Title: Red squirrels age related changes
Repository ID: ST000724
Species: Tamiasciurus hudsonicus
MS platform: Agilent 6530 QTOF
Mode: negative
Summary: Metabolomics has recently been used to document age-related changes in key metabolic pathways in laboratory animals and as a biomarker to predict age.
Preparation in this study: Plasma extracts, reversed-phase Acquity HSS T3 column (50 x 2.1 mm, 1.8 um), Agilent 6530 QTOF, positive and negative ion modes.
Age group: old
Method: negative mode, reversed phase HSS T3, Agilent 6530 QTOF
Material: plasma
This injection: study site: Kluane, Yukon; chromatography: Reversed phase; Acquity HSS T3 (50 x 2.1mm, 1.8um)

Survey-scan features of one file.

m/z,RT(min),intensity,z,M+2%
948.566,23.01,1.4e3,-,-
429.181,23.01,6.1e3,-,-
760.479,23.01,3.3e3,1,-
758.467,23.01,3.0e3,1,-
431.178,23.01,2.9e3,1,-
895.571,23.01,2.6e3,1,48
419.154,23.01,1.8e3,-,-
496.373,23.01,1.5e3,-,-
599.191,23.01,1.5e3,-,-
585.188,23.01,1.4e3,1,-
925.552,23.01,1.4e3,-,-
531.347,23.01,1.3e3,-,-
479.194,23.01,1.3e3,-,-
904.583,23.02,8.3e3,-,-
410.177,23.02,6.2e3,-,-
866.539,23.02,5.6e3,1,-
844.528,23.02,3.3e3,-,-
870.536,23.02,2.6e3,1,-
798.511,23.02,1.4e3,-,-
869.542,23.02,1.3e3,-,-
944.564,23.03,2.9e3,1,47
884.550,23.03,2.6e3,-,-
968.549,23.03,2.0e3,-,-
855.537,23.03,1.9e3,-,-
952.580,23.03,1.5e3,-,-
915.555,23.03,1.4e3,-,-
407.317,23.04,6.7e3,1,-
906.586,23.04,3.5e3,1,-
893.552,23.04,2.9e3,-,-
443.294,23.04,2.1e3,-,-
451.341,23.04,1.9e3,-,-
622.416,23.04,1.7e3,1,-
972.566,23.04,1.3e3,-,-
615.539,23.05,4.8e3,1,-
398.179,23.05,3.8e3,-,-
678.453,23.05,3.7e3,1,39
652.442,23.05,1.4e3,-,-
772.486,23.06,6.0e3,1,-
910.585,23.06,4.6e3,1,-
666.452,23.06,4.0e3,1,-
417.181,23.06,3.7e3,-,-
713.520,23.06,3.0e3,-,-
399.186,23.06,2.0e3,-,-
315.253,23.06,2.0e3,-,-
369.177,23.06,2.0e3,-,-
419.174,23.06,1.6e3,-,-
587.191,23.06,1.3e3,-,-
971.559,23.06,1.3e3,-,-
704.470,23.06,3.2e3,1,-
960.541,23.06,1.4e3,1,-
703.488,23.06,1.4e3,-,-
927.567,23.06,1.3e3,-,-
746.494,23.06,1.2e3,-,-
375.251,23.07,6.4e3,1,-
892.547,23.07,5.6e3,-,-
778.557,23.07,3.3e3,1,-
653.550,23.07,2.8e3,-,-
714.514,23.07,2.2e3,1,-
837.543,23.07,2.1e3,-,-
494.202,23.07,1.4e3,-,-
894.600,23.08,8.2e3,1,27
480.219,23.08,7.2e3,1,-
891.544,23.08,4.7e3,-,-
436.192,23.08,2.9e3,-,-
774.505,23.08,2.0e3,-,-
880.543,23.08,2.0e3,-,-
958.526,23.08,1.5e3,1,-
437.201,23.08,1.3e3,-,-
786.502,23.08,1.2e3,-,-
882.545,23.09,4.1e3,1,-
908.551,23.09,3.6e3,1,-
817.537,23.09,1.8e3,-,-
951.567,23.09,1.8e3,-,-
864.559,23.10,3.7e3,1,-
986.550,23.10,2.8e3,1,-
492.361,23.10,1.9e3,-,-
962.563,23.10,1.6e3,1,-
784.490,23.11,1.7e3,-,-
325.274,23.11,1.4e3,-,-
744.482,23.11,1.3e3,1,-
820.534,23.11,3.3e3,1,-
772.510,23.12,2.9e3,1,-
794.507,23.12,1.4e3,-,-
363.251,23.13,4.5e3,1,-
468.218,23.13,4.1e3,1,17
607.391,23.13,2.0e3,-,-
806.550,23.13,1.8e3,-,-
804.533,23.13,1.5e3,-,-
814.523,23.14,8.3e3,1,-
926.545,23.14,6.2e3,1,-
798.527,23.14,5.5e3,1,-
770.498,23.14,3.3e3,1,-
800.540,23.14,2.9e3,1,-
424.195,23.14,2.5e3,-,-
443.196,23.14,2.0e3,-,-
597.357,23.14,1.9e3,-,-
776.541,23.14,1.8e3,-,-
994.531,23.14,1.8e3,-,-
754.500,23.14,1.5e3,-,-
733.487,23.14,1.3e3,-,-
